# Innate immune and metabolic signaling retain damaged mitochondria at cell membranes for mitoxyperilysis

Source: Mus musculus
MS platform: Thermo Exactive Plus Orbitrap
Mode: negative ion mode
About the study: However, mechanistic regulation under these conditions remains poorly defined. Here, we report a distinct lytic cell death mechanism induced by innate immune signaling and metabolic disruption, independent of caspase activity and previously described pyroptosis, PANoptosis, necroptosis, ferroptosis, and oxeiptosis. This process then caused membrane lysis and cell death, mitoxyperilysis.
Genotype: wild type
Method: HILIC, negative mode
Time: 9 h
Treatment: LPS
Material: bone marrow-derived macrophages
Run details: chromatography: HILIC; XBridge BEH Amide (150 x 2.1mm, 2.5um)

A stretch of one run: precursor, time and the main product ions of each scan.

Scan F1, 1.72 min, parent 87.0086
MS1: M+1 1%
53.0406 (I=45)
73.1069 (I=49)
87.0087 (I=100)

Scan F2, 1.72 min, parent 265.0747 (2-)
59.0133 (I=54)
82.4978 (I=25)
88.2888 (I=25)
96.9599 (I=100)
100.6514 (I=31)
102.9107 (I=25)
131.4071 (I=26)
138.0066 (I=25)
251.1564 (I=27)
263.0967 (I=27)

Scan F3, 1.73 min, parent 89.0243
56.4781 (I=16)
61.2019 (I=17)
62.9185 (I=15)
70.1837 (I=16)
70.3409 (I=15)
76.6569 (I=20)
77.5702 (I=17)
80.5286 (I=17)
84.4367 (I=15)
89.0243 (I=100)

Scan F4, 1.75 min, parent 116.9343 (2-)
73.0291 (I=6)
99.9259 (I=100)

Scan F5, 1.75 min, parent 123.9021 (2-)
63.4028 (I=1)
63.5183 (I=1)
86.0661 (I=1)
87.3059 (I=1)
96.3569 (I=1)
98.8671 (I=1)
99.9873 (I=2)
107.3923 (I=1)
121.6510 (I=1)
123.9022 (I=100)

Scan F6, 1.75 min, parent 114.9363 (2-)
71.0135 (I=1)
74.8320 (I=1)
79.4231 (I=1)
91.6333 (I=2)
97.9314 (I=5)
100.9420 (I=1)
102.0624 (I=1)
107.1256 (I=1)
114.9368 (I=100)
133.8086 (I=1)

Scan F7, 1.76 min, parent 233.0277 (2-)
57.4354 (I=3)
67.3390 (I=3)
82.0279 (I=3)
92.4106 (I=3)
108.0216 (I=6)
141.0015 (I=3)
142.4245 (I=3)
155.9884 (I=4)
194.7643 (I=3)
233.0281 (I=100)

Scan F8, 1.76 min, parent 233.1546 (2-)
91.6323 (I=4)
97.5264 (I=4)
108.0219 (I=4)
127.9368 (I=4)
174.7259 (I=4)
206.6238 (I=4)
233.1547 (I=100)
234.6622 (I=4)
236.6835 (I=4)
240.8465 (I=4)

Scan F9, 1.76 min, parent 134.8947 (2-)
53.9239 (I=2)
57.9967 (I=2)
66.2742 (I=3)
74.0463 (I=2)
90.2560 (I=3)
96.4350 (I=3)
101.4860 (I=3)
101.5829 (I=3)
134.8948 (I=100)
139.0666 (I=3)

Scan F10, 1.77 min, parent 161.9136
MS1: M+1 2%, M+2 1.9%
61.0099 (I=5)
61.9878 (I=4)
78.0369 (I=4)
115.9208 (I=100)
157.1361 (I=5)
158.1630 (I=4)
161.9138 (I=27)

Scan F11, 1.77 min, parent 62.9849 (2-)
62.9849 (I=100)
62.9921 (I=32)

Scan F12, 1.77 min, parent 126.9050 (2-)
55.3451 (I=3)
59.7376 (I=2)
64.1117 (I=2)
69.6783 (I=2)
76.9726 (I=3)
81.8323 (I=3)
83.0500 (I=4)
98.1594 (I=3)
124.0150 (I=3)
126.9051 (I=100)

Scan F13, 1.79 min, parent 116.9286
99.9259 (I=10)
116.9287 (I=100)

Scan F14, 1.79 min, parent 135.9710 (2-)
50.1494 (I=1)
55.9677 (I=1)
80.9649 (I=6)
88.8403 (I=1)
91.6322 (I=1)
105.9605 (I=2)
109.9421 (I=8)
110.4019 (I=1)
114.8488 (I=1)
135.9711 (I=100)

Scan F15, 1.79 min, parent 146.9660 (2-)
61.9879 (I=100)
146.9664 (I=3)

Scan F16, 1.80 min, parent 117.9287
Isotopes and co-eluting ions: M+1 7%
72.0532 (I=1)
91.6326 (I=1)
100.9260 (I=12)
110.4467 (I=1)
117.9288 (I=100)

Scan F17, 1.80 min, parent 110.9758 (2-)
53.6148 (I=1)
54.0403 (I=1)
66.5673 (I=1)
72.5326 (I=1)
79.1436 (I=1)
79.9571 (I=7)
84.2132 (I=1)
95.9345 (I=1)
95.9523 (I=2)
110.9758 (I=100)

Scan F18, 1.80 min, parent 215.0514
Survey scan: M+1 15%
57.9026 (I=1)
60.8893 (I=1)
79.9042 (I=1)
99.9916 (I=1)
215.0516 (I=100)

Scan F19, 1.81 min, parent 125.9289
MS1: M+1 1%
83.0709 (I=2)
101.9389 (I=2)
125.9290 (I=100)

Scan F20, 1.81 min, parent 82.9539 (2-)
56.1194 (I=1)
61.4229 (I=1)
66.9587 (I=2)
68.4068 (I=1)
74.5876 (I=1)
77.3682 (I=1)
82.9539 (I=100)
91.6332 (I=2)
92.0487 (I=1)
102.2786 (I=1)

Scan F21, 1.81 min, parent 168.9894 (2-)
56.2474 (I=10)
70.4166 (I=11)
83.2497 (I=9)
89.1902 (I=10)
101.4441 (I=11)
122.6764 (I=9)
123.0139 (I=10)
125.0971 (I=12)
139.3376 (I=10)
168.9897 (I=100)

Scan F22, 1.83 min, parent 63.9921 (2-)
63.9620 (I=2)
63.9921 (I=100)

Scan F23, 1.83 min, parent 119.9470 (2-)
61.9879 (I=100)
79.9571 (I=5)

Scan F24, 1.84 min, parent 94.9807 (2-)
67.0297 (I=2)
67.4852 (I=1)
69.4808 (I=1)
76.9697 (I=2)
79.3614 (I=1)
79.9571 (I=28)
82.8480 (I=1)
94.9808 (I=100)
103.8959 (I=1)
106.6880 (I=1)

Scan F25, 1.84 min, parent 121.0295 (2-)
50.2624 (I=2)
53.6927 (I=3)
54.8431 (I=2)
55.6567 (I=2)
71.0382 (I=3)
82.2070 (I=3)
91.6339 (I=3)
110.7785 (I=3)
121.0296 (I=100)
132.2183 (I=3)

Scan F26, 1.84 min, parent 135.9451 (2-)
80.9649 (I=76)
105.9605 (I=30)
109.9421 (I=97)
135.9453 (I=100)

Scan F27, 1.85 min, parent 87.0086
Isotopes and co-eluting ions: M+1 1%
51.9226 (I=49)
69.0518 (I=52)
80.9416 (I=52)
87.0084 (I=100)

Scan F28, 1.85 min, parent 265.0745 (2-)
59.0133 (I=100)
96.9602 (I=73)
98.6751 (I=16)
108.8089 (I=15)
138.0804 (I=16)
180.9416 (I=15)
205.1488 (I=14)
214.2182 (I=17)
270.0261 (I=15)
273.6451 (I=17)

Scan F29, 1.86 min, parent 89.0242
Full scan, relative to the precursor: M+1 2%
51.0457 (I=15)
55.6954 (I=13)
69.2219 (I=13)
74.5805 (I=16)
80.4975 (I=15)
89.0243 (I=100)

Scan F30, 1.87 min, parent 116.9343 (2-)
99.9258 (I=100)

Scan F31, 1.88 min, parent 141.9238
60.0163 (I=4)
67.0629 (I=4)
99.9259 (I=100)
106.0336 (I=4)
109.9340 (I=75)
141.9240 (I=47)

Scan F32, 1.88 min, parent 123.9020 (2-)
52.0966 (I=1)
66.3869 (I=1)
67.2115 (I=1)
68.0662 (I=1)
93.4618 (I=1)
96.4649 (I=1)
112.1029 (I=1)
117.5962 (I=1)
123.9021 (I=100)
132.5762 (I=1)

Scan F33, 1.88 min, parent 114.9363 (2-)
71.0499 (I=1)
78.3053 (I=1)
80.1085 (I=1)
82.8631 (I=1)
96.1208 (I=1)
97.9314 (I=7)
107.3598 (I=1)
112.4063 (I=1)
114.9368 (I=100)
124.1160 (I=1)

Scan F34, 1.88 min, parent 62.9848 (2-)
62.9849 (I=100)
62.9921 (I=33)

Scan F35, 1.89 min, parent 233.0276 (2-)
57.6023 (I=3)
67.2145 (I=3)
91.1428 (I=4)
91.6325 (I=7)
99.5570 (I=4)
108.0216 (I=10)
141.0014 (I=4)
152.5563 (I=4)
193.2449 (I=4)
233.0280 (I=100)

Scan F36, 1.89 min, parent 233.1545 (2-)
70.2341 (I=2)
78.2287 (I=2)
99.2535 (I=2)
106.6696 (I=2)
108.0216 (I=5)
130.0984 (I=3)
141.0018 (I=6)
148.0848 (I=2)
157.3479 (I=2)
233.1548 (I=100)

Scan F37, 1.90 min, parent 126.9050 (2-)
66.4703 (I=2)
72.0641 (I=2)
96.0869 (I=3)
101.2142 (I=2)
110.6622 (I=2)
123.7750 (I=2)
126.9052 (I=100)
132.7993 (I=3)
138.4411 (I=3)

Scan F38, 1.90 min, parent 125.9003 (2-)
51.4753 (I=4)
68.8228 (I=4)
69.3693 (I=4)
69.4618 (I=4)
94.1403 (I=4)
108.8329 (I=4)
118.8769 (I=4)
121.5831 (I=4)
125.8998 (I=100)
141.4014 (I=4)

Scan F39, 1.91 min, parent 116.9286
73.0291 (I=1)
99.9259 (I=10)
116.9287 (I=100)

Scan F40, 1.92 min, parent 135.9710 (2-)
79.9570 (I=1)
80.9650 (I=8)
91.6338 (I=1)
102.6487 (I=1)
105.9605 (I=3)
109.9422 (I=9)
135.9711 (I=100)

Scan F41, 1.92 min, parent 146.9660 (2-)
61.9879 (I=100)
146.9661 (I=3)

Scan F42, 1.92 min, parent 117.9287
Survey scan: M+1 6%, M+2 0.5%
70.0986 (I=1)
91.0119 (I=1)
100.9260 (I=10)
109.1416 (I=1)
117.9288 (I=100)

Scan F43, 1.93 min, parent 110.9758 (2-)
56.1212 (I=1)
62.2863 (I=1)
79.1513 (I=1)
79.9571 (I=10)
80.9650 (I=1)
86.5664 (I=1)
89.2604 (I=1)
102.7858 (I=1)
110.9759 (I=100)
126.4548 (I=1)

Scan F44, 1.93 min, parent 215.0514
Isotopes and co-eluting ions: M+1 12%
50.9108 (I=1)
75.0995 (I=1)
85.8787 (I=1)
85.8819 (I=1)
145.8392 (I=1)
176.0626 (I=2)
215.0516 (I=100)

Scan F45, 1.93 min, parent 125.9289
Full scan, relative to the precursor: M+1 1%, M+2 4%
82.9403 (I=1)
87.9889 (I=2)
111.9760 (I=1)
125.9290 (I=100)

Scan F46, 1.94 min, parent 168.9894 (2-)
62.6721 (I=9)
65.1745 (I=9)
97.3920 (I=9)
103.8769 (I=9)
120.1270 (I=11)
125.0977 (I=11)
141.5792 (I=11)
168.9895 (I=100)
185.0349 (I=10)
189.6981 (I=10)

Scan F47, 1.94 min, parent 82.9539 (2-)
50.3083 (I=1)
51.7645 (I=1)
58.4369 (I=2)
61.7374 (I=2)
66.9588 (I=3)
70.6397 (I=2)
74.3899 (I=2)
82.9540 (I=100)
91.3605 (I=2)
96.3710 (I=2)

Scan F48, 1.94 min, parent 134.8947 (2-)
92.6836 (I=4)
103.3168 (I=4)
125.7038 (I=4)
128.8342 (I=4)
131.4955 (I=4)
132.7595 (I=4)
134.8948 (I=100)
137.8452 (I=4)
145.1293 (I=4)
147.1881 (I=4)

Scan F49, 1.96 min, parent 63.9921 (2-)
54.3340 (I=1)
63.9921 (I=100)

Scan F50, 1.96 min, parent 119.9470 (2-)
61.9879 (I=100)
79.9571 (I=7)

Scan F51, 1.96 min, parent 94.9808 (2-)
59.8077 (I=1)
66.0383 (I=1)
67.0297 (I=1)
70.7404 (I=1)
76.9698 (I=2)
79.9571 (I=25)
87.6390 (I=1)
89.0600 (I=1)
94.9808 (I=100)
102.0337 (I=1)

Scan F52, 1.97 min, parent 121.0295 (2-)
54.2042 (I=2)
62.9925 (I=2)
73.2339 (I=2)
91.6337 (I=3)
91.8476 (I=2)
95.1189 (I=2)
109.7399 (I=2)
117.8464 (I=2)
121.0296 (I=100)

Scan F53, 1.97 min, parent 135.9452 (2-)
55.0994 (I=7)
80.9649 (I=100)
88.4244 (I=8)
102.5115 (I=8)
105.9607 (I=16)
109.9422 (I=89)
125.2420 (I=8)
135.9453 (I=95)
141.1848 (I=8)

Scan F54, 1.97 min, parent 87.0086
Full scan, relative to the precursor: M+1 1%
54.0602 (I=69)
62.0094 (I=76)
68.8855 (I=81)
70.1001 (I=92)
87.0087 (I=100)

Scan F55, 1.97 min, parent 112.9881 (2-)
60.4787 (I=12)
68.9953 (I=100)
77.5672 (I=13)
80.7523 (I=13)
95.9524 (I=16)
95.9754 (I=15)
102.2760 (I=14)
104.0114 (I=16)
105.6089 (I=13)
112.9883 (I=21)

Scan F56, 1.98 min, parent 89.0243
51.0221 (I=9)
52.9389 (I=10)
55.0399 (I=13)
72.0450 (I=13)
84.0743 (I=13)
85.0171 (I=12)
89.0244 (I=100)

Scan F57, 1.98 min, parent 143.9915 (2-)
61.9878 (I=100)
80.2525 (I=10)
81.5841 (I=10)
84.2028 (I=10)
90.7047 (I=10)
103.2987 (I=10)
114.7386 (I=12)
115.2921 (I=10)
123.7512 (I=11)
129.0547 (I=10)

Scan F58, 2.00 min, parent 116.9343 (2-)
99.9259 (I=100)

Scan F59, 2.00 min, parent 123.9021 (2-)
61.0398 (I=1)
61.0414 (I=1)
62.0795 (I=1)
81.6755 (I=1)
82.9712 (I=1)
85.9027 (I=1)
100.1916 (I=1)
104.4263 (I=1)
123.9022 (I=100)
137.6696 (I=1)

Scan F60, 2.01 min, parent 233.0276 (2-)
59.0133 (I=40)
72.5426 (I=3)
94.5341 (I=3)
115.4603 (I=3)
117.2647 (I=4)
119.0756 (I=3)
141.0020 (I=7)
155.7647 (I=3)
155.9887 (I=4)
233.0280 (I=100)

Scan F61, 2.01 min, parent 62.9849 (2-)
62.9849 (I=100)
62.9921 (I=34)

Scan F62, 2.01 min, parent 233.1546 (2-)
91.6315 (I=2)
91.6340 (I=5)
108.0217 (I=3)
112.2608 (I=2)
141.0017 (I=4)
155.9887 (I=2)
169.0661 (I=2)
198.9797 (I=2)
207.0123 (I=2)
233.1548 (I=100)

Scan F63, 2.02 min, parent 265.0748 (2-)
59.0133 (I=100)
62.7670 (I=8)
71.4098 (I=8)
76.3909 (I=9)
96.9602 (I=49)
116.0857 (I=8)
119.9200 (I=8)
127.6602 (I=8)
160.1740 (I=8)
258.8340 (I=9)

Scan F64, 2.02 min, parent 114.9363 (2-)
60.4626 (I=1)
71.0133 (I=1)
71.0499 (I=2)
91.6331 (I=1)
96.9606 (I=1)
97.9314 (I=7)
114.9369 (I=100)
121.3622 (I=1)
125.5679 (I=1)
127.3067 (I=1)

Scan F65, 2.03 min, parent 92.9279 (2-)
52.0132 (I=20)
59.8224 (I=20)
69.5879 (I=22)
70.8749 (I=26)
79.0979 (I=22)
83.3772 (I=25)
92.9279 (I=100)
95.2041 (I=23)
106.6540 (I=21)

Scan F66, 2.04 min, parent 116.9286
99.9259 (I=10)
116.9287 (I=100)

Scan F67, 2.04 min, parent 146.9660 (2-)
61.9879 (I=100)

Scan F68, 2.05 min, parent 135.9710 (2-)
79.9570 (I=1)
80.9650 (I=6)
105.9605 (I=2)
109.9421 (I=7)
135.9711 (I=100)

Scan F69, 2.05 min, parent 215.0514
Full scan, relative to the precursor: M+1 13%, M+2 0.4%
50.0134 (I=1)
59.0132 (I=1)
140.9614 (I=1)
215.0516 (I=100)

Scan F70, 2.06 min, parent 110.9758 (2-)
55.2336 (I=1)
75.2557 (I=1)
79.9571 (I=10)
80.9651 (I=1)
89.9188 (I=1)
91.6329 (I=1)
95.9345 (I=1)
95.9523 (I=2)
110.9758 (I=100)
126.6919 (I=1)

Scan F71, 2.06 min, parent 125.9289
64.0471 (I=1)
88.9455 (I=2)
117.8920 (I=2)
125.9290 (I=100)

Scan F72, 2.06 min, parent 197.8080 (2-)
67.4166 (I=43)
74.1054 (I=43)
74.3110 (I=41)
91.6325 (I=54)
96.8673 (I=41)
109.9599 (I=43)
144.1698 (I=44)
150.2479 (I=42)
162.8395 (I=100)
197.8078 (I=97)

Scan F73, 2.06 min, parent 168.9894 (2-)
66.3786 (I=9)
99.5931 (I=9)
107.9092 (I=9)
116.5192 (I=10)
124.9843 (I=9)
125.0973 (I=24)
128.7858 (I=11)
134.9276 (I=11)
138.8178 (I=12)
168.9895 (I=100)

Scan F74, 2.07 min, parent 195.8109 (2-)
54.6190 (I=5)
75.1385 (I=4)
77.4517 (I=4)
82.0370 (I=4)
88.4197 (I=4)
102.6980 (I=4)
142.3286 (I=5)
160.8423 (I=100)
165.6181 (I=5)
195.8112 (I=57)

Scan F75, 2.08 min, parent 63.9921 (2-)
63.9619 (I=3)
63.9921 (I=100)

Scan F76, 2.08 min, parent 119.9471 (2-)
61.9879 (I=100)
79.9571 (I=6)
91.6339 (I=5)
119.9471 (I=3)

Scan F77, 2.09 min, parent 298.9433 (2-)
79.9571 (I=5)
82.9606 (I=1)
98.9558 (I=3)
298.9433 (I=100)

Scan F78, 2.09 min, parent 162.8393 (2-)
53.0845 (I=2)
61.9879 (I=3)
63.8184 (I=2)
91.6328 (I=4)
100.5687 (I=3)
142.0575 (I=2)
144.9298 (I=2)
150.8886 (I=3)
162.8393 (I=100)
177.1802 (I=2)

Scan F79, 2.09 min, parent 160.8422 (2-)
80.9650 (I=4)
85.3774 (I=4)
86.3422 (I=4)
90.1113 (I=4)
116.0033 (I=4)
117.0347 (I=100)
118.9272 (I=5)
123.9022 (I=5)
125.8998 (I=21)
160.8421 (I=59)

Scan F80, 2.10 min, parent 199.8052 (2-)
52.5522 (I=43)
56.7764 (I=56)
67.3938 (I=51)
91.6330 (I=100)
94.2878 (I=52)
94.6887 (I=57)
110.0611 (I=57)
203.2907 (I=62)

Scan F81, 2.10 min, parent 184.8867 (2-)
58.0514 (I=68)
66.1673 (I=82)
72.1863 (I=71)
80.5436 (I=79)
90.3351 (I=93)
108.0220 (I=89)
117.4017 (I=93)
125.9309 (I=100)
145.4286 (I=91)
178.2595 (I=81)

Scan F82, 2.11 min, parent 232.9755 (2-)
108.0217 (I=100)
111.0068 (I=14)
111.2080 (I=15)
141.0017 (I=95)
169.0660 (I=21)
184.1221 (I=16)
194.5921 (I=19)
216.2954 (I=15)
224.4508 (I=16)
238.7745 (I=17)

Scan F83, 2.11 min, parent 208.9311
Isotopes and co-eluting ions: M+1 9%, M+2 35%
56.8934 (I=71)
58.0301 (I=80)
126.0390 (I=99)
201.8137 (I=100)

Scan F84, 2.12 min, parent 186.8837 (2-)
59.0133 (I=3)
127.8704 (I=20)
142.8939 (I=100)
186.8838 (I=20)

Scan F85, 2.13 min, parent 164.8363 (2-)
56.0992 (I=8)
69.1002 (I=8)
77.5731 (I=8)
83.5791 (I=8)
91.6336 (I=33)
97.7641 (I=8)
142.1786 (I=8)
162.0156 (I=8)
164.8363 (I=100)
184.2338 (I=9)

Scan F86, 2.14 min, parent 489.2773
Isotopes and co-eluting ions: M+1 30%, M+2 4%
283.1107 (I=100)

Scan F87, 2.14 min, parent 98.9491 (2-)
82.9540 (I=1)
98.9491 (I=100)

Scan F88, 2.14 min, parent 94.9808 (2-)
57.5242 (I=1)
58.2237 (I=1)
76.9697 (I=2)
79.9572 (I=29)
81.1068 (I=1)
91.6339 (I=4)
94.9809 (I=100)

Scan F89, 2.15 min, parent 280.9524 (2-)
79.9571 (I=14)
85.9696 (I=1)
129.5773 (I=1)
159.5483 (I=1)
170.3483 (I=1)
189.2283 (I=2)
210.1442 (I=1)
260.9463 (I=24)
276.1267 (I=2)
280.9525 (I=100)

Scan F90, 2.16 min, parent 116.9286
73.0291 (I=1)
99.9259 (I=10)
116.9287 (I=100)

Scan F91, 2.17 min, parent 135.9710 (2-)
80.9650 (I=7)
105.9605 (I=2)
109.9421 (I=4)
135.9711 (I=100)

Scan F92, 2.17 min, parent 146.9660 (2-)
61.9879 (I=100)

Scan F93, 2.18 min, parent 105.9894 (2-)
59.9960 (I=100)
105.9895 (I=18)

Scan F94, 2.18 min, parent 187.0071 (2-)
79.9571 (I=27)
80.9650 (I=7)
107.0503 (I=84)
187.0073 (I=100)

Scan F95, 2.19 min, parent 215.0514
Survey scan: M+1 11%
79.9571 (I=17)
135.0453 (I=7)
135.0817 (I=60)
215.0517 (I=100)

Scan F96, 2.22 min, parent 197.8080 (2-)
160.8422 (I=35)
162.8393 (I=100)
197.8083 (I=83)

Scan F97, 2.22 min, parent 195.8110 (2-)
84.7062 (I=6)
91.6338 (I=9)
92.0138 (I=6)
95.1847 (I=7)
111.1704 (I=6)
126.8882 (I=7)
144.5906 (I=7)
146.4301 (I=8)
160.8422 (I=100)
195.8109 (I=77)

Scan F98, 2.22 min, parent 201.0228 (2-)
79.9571 (I=16)
121.0660 (I=43)
163.8398 (I=20)
164.8363 (I=100)
165.8368 (I=18)
166.8334 (I=30)
201.0229 (I=50)

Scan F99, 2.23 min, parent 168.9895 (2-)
53.8979 (I=1)
62.6426 (I=1)
79.3038 (I=1)
84.2493 (I=1)
91.8652 (I=1)
125.0972 (I=2)
137.3393 (I=1)
142.2137 (I=1)
168.9896 (I=100)

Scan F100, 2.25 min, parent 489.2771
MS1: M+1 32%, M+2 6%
283.1107 (I=100)

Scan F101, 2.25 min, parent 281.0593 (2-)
79.9571 (I=39)
96.9601 (I=21)
241.0813 (I=15)
241.5830 (I=2)
281.0597 (I=100)

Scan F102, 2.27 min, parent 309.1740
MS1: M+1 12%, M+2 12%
96.9601 (I=18)
309.1744 (I=100)

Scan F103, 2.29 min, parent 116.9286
73.0292 (I=1)
99.9259 (I=11)
116.9287 (I=100)

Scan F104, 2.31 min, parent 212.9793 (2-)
79.9571 (I=8)
120.2114 (I=8)
133.0661 (I=43)
139.6742 (I=8)
168.9897 (I=100)
169.1249 (I=10)
172.1015 (I=7)
186.7098 (I=9)
202.3134 (I=8)
208.3940 (I=10)

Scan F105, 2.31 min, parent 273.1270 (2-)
96.9602 (I=100)
152.9866 (I=4)
273.1274 (I=69)
449.2948 (I=38)
450.2979 (I=6)

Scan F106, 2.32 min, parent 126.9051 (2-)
126.9052 (I=100)
126.9291 (I=1)

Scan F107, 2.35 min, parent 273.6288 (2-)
96.9601 (I=100)
98.9559 (I=3)
273.6289 (I=19)
449.2947 (I=26)
450.2979 (I=10)

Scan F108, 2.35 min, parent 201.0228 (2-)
79.9571 (I=29)
80.9650 (I=3)
96.9601 (I=9)
121.0659 (I=88)
125.0973 (I=4)
165.0229 (I=48)
201.0230 (I=100)

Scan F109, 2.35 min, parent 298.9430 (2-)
79.9572 (I=3)
98.9559 (I=3)
106.7506 (I=1)
114.8600 (I=1)
132.0090 (I=1)
181.8976 (I=1)
208.3336 (I=1)
213.1051 (I=2)
298.9433 (I=100)
307.3161 (I=2)

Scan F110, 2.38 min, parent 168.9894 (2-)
57.0622 (I=1)
72.9927 (I=2)
79.9571 (I=1)
80.9649 (I=2)
125.0971 (I=2)
136.9551 (I=7)
168.9895 (I=100)

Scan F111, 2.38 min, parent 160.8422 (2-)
67.6833 (I=7)
77.2222 (I=7)
117.0348 (I=13)
118.3869 (I=7)
123.9020 (I=7)
125.9002 (I=29)
145.5230 (I=8)
158.4120 (I=7)
160.8423 (I=100)
174.3055 (I=6)

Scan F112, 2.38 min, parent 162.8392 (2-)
91.3779 (I=3)
91.6324 (I=4)
108.2353 (I=4)
108.9191 (I=3)
118.9926 (I=100)
120.6133 (I=3)
126.1894 (I=4)
131.8878 (I=4)
143.9429 (I=3)
173.0916 (I=3)

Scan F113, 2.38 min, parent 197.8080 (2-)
74.3926 (I=71)
79.0771 (I=80)
87.7798 (I=76)
94.7471 (I=77)
108.4077 (I=86)
114.7924 (I=76)
123.4116 (I=87)
165.1378 (I=100)
165.7658 (I=90)
216.2895 (I=90)

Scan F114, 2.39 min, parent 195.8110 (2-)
74.0038 (I=15)
79.9571 (I=25)
91.6330 (I=17)
99.7468 (I=16)
136.4779 (I=16)
160.8422 (I=100)
167.9832 (I=16)
170.4381 (I=17)
185.7602 (I=16)
195.8109 (I=21)

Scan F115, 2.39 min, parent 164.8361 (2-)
95.9523 (I=6)
96.9601 (I=100)

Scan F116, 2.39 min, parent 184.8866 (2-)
57.9751 (I=57)
65.4094 (I=49)
73.3145 (I=51)
81.1845 (I=57)
86.9767 (I=53)
91.6339 (I=100)
95.7977 (I=63)
96.4693 (I=47)
102.1173 (I=53)
141.0925 (I=60)

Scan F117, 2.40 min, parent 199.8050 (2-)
103.0693 (I=100)
121.5188 (I=88)
123.8952 (I=82)
127.8988 (I=80)
135.9947 (I=77)
139.4924 (I=80)
142.1505 (I=79)
165.0718 (I=78)
167.8287 (I=89)
174.2267 (I=84)

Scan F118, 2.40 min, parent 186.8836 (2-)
79.9571 (I=34)
80.9650 (I=8)
107.0503 (I=100)
